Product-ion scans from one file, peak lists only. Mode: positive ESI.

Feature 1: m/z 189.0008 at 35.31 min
MZ|Abundance [%]
117.0671|100
115.0519|74
143.0843|71
144.9358|63
56.9661|54
103.0520|46
128.0624|37
145.0323|34
127.8618|33
56.9411|31
170.9837|30
131.0827|30
128.8999|29
118.0734|25

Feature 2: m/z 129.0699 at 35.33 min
MZ|Abundance [%]
55.9348|100
56.9428|35
52.9485|29
72.9373|26
127.0546|13
59.9303|9
96.9357|7
68.9426|7
96.9608|6
129.0690|5
83.9299|4
55.0178|4
51.9403|3
79.9446|3

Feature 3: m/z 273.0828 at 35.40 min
MZ|Abundance [%]
164.8718|100
205.0476|42
165.8714|41
177.0511|24
182.0723|20
213.0871|17
159.1147|17
168.8666|17
56.9644|13
68.9835|12
93.0686|12
163.0388|12
60.0435|11
160.1159|11

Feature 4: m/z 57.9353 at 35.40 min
MZ|Abundance [%]
57.9350|100
42.0342|33
43.0416|14
42.0596|1

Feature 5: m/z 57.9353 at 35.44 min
MZ|Abundance [%]
57.9352|100
42.0347|59
43.0420|18
55.9340|9
44.0502|3
42.0581|1

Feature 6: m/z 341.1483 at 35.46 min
MZ|Abundance [%]
217.0697|100
341.1449|99
180.1066|33
128.0522|31
147.0606|29
287.0964|26
265.8059|25
177.1207|24
225.0416|23
123.0802|23
182.9899|22
295.1340|22
104.1057|21
237.0233|21

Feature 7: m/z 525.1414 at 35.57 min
MZ|Abundance [%]
289.0338|100
290.0379|22
291.0293|20
243.0293|18
245.0440|9
245.0241|8
262.0421|7
133.0580|5
120.0793|5
349.1205|5
507.1183|5
393.6940|5
246.0255|4
525.1409|4

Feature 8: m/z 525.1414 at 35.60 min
MZ|Abundance [%]
289.0348|100
290.0348|18
243.0297|17
291.0288|14
248.0475|8
55.0547|7
202.0413|6
220.0549|6
74.0066|5
60.0542|4
525.1423|4
444.0893|4
363.1764|4
508.3549|3

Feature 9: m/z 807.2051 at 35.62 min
MZ|Abundance [%]
571.0989|100
572.0996|31
743.1831|14
743.2087|12
70.0667|8
327.0497|8
743.5530|7
696.0220|7
46.0646|6
655.8253|6
748.2025|6
475.8950|5
281.0763|5
527.1027|5

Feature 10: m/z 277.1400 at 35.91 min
MZ|Abundance [%]
231.0456|100
175.0193|34
159.1173|21
203.0145|15
232.0488|14
259.0414|12
201.0353|9
177.0337|8
117.0712|8
173.0041|6
175.1135|5
163.0718|4
161.9939|3
41.0004|3

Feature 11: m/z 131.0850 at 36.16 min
MZ|Abundance [%]
91.0534|100
57.9415|69
57.9347|69
74.9360|64
67.9342|56
56.9417|53
46.9876|44
55.9352|40
131.0839|33
61.9280|33
43.0196|26
77.0376|26
78.0419|25
104.0590|25

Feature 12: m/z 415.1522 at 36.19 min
MZ|Abundance [%]
178.0306|100
181.0845|16
72.0807|9
137.0595|7
179.0336|7
86.0980|7
310.0901|6
223.0923|6
355.1079|4
95.0598|4
309.0943|4
90.9768|4
312.1000|4
312.9750|4

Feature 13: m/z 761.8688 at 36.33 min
MZ|Abundance [%]
761.8626|100
655.8235|17
755.6535|12
606.3216|11
755.9962|10
741.7130|10
742.7740|10
435.1743|10
715.9415|10
655.3189|9
72.0806|9
734.2015|9
760.0587|9
711.8787|9

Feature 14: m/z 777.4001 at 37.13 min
MZ|Abundance [%]
777.3987|100
684.4054|11
84.0807|7
741.6362|6
175.1170|6
216.0952|6
181.1310|6
523.2608|6
677.6453|6
767.8054|5
609.2846|5
753.3511|5
741.8628|5
585.3286|4

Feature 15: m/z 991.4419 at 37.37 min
MZ|Abundance [%]
991.4312|100
982.4186|13
982.4415|12
898.7114|12
968.7733|11
854.0065|10
933.6329|10
989.0152|9
888.2534|9
902.4615|8
655.2617|6
816.8651|6
823.3869|6
175.1168|6

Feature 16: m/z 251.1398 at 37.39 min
MZ|Abundance [%]
123.0781|100
131.8824|90
113.0094|88
98.9834|86
55.0552|84
195.0994|56
161.8585|55
233.1882|55
178.9772|54
130.9674|53
85.0623|52
109.0307|45
161.0580|44
109.0632|39

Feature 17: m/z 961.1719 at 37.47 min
MZ|Abundance [%]
961.1671|100
655.3203|2
70.0665|2
655.8245|2
887.4259|1
810.3865|1
367.2318|1
946.3125|1
889.4495|1
273.1412|1
886.9188|1
947.7114|1
907.2100|1
858.5459|1

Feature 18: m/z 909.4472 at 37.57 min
MZ|Abundance [%]
909.4416|100
149.0199|23
902.6289|21
754.3855|21
825.5570|20
905.8224|19
899.0226|18
825.8944|18
901.8295|16
888.4357|16
840.0541|14
796.6757|14
730.8611|13
878.8673|12

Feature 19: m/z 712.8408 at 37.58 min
MZ|Abundance [%]
712.8315|100
72.0809|16
615.1406|16
642.3264|15
593.2873|15
614.6484|14
700.1268|14
606.2808|13
190.0963|12
609.4525|12
659.1999|11
644.3140|11
690.7377|11
534.2635|10

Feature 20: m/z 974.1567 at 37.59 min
MZ|Abundance [%]
974.1539|100
888.8511|30
889.0542|27
888.4431|25
888.6464|18
889.4362|17
903.6752|13
939.7664|11
937.1984|11
876.6243|11
908.0099|11
856.3936|11
968.1479|10
861.9331|9

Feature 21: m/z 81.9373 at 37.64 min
MZ|Abundance [%]
55.0543|100
53.0377|69
80.0576|40
67.0415|28
40.9877|18

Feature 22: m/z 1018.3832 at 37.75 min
MZ|Abundance [%]
1018.3780|100
933.4417|11
1001.4308|10
864.0917|10
999.7784|9
868.0147|9
994.2829|9
899.8079|7
352.1180|6
964.4728|5
1004.7704|5
810.6040|5
992.3208|5
542.2091|5

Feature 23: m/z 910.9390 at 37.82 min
MZ|Abundance [%]
910.9345|100
904.2408|8
896.6279|7
888.1582|6
181.0594|6
138.0645|5
803.8891|5
863.2657|5
897.6108|4
896.2299|4
352.1580|4
310.1378|4
837.4047|4
323.1190|3

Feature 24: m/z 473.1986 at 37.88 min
MZ|Abundance [%]
297.1669|100
298.1685|16
195.1009|9
286.1339|8
74.0579|8
86.0979|8
83.0220|8
105.0660|8
96.9884|7
129.1023|7
381.1839|6
441.7981|6
233.9909|6
135.0794|5

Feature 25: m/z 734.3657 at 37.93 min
MZ|Abundance [%]
734.3684|100
70.0654|45
730.7602|22
540.8297|22
730.3583|22
727.3475|19
732.7168|19
609.9206|18
367.2324|18
609.5872|17
419.2330|17
554.8298|16
217.1308|16
111.0727|16

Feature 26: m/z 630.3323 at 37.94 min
MZ|Abundance [%]
630.3269|100
430.6932|8
565.2859|7
176.1206|7
229.1326|5
549.4647|5
571.3123|5
316.1012|5
86.0964|5
225.0958|5
566.1606|5
221.1189|4
191.1558|4
234.1265|4

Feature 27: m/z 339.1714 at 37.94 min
MZ|Abundance [%]
339.1747|100
321.1666|60
281.1389|52
93.0685|42
307.0720|39
239.1217|38
84.0430|38
234.9712|33
202.9566|31
219.1292|27
165.0872|26
261.0348|24
180.0194|24
183.0630|23

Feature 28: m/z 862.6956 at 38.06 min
MZ|Abundance [%]
862.6960|100
615.3047|13
720.8693|12
155.0823|9
829.4206|9
500.7654|9
298.1765|8
772.2158|7
817.8072|6
655.3052|6
851.7825|6
186.1280|6
512.7797|6
235.1144|6

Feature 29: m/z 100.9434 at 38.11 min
MZ|Abundance [%]
72.9371|100
55.9347|30
44.0501|11
55.0545|5
72.0807|3
56.9430|2
58.0285|2
83.0131|1
68.9415|1

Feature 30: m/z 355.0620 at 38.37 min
MZ|Abundance [%]
229.0150|100
270.0374|17
268.0414|13
257.0161|13
100.0207|10
73.0487|9
98.9613|8
139.0336|7
171.0800|7
227.0764|6
283.1674|5
145.0470|5
323.0971|5
311.9770|5

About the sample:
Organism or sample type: Homo sapiens
Instrument: 6545 Q-TOF LC/MS
Dataset: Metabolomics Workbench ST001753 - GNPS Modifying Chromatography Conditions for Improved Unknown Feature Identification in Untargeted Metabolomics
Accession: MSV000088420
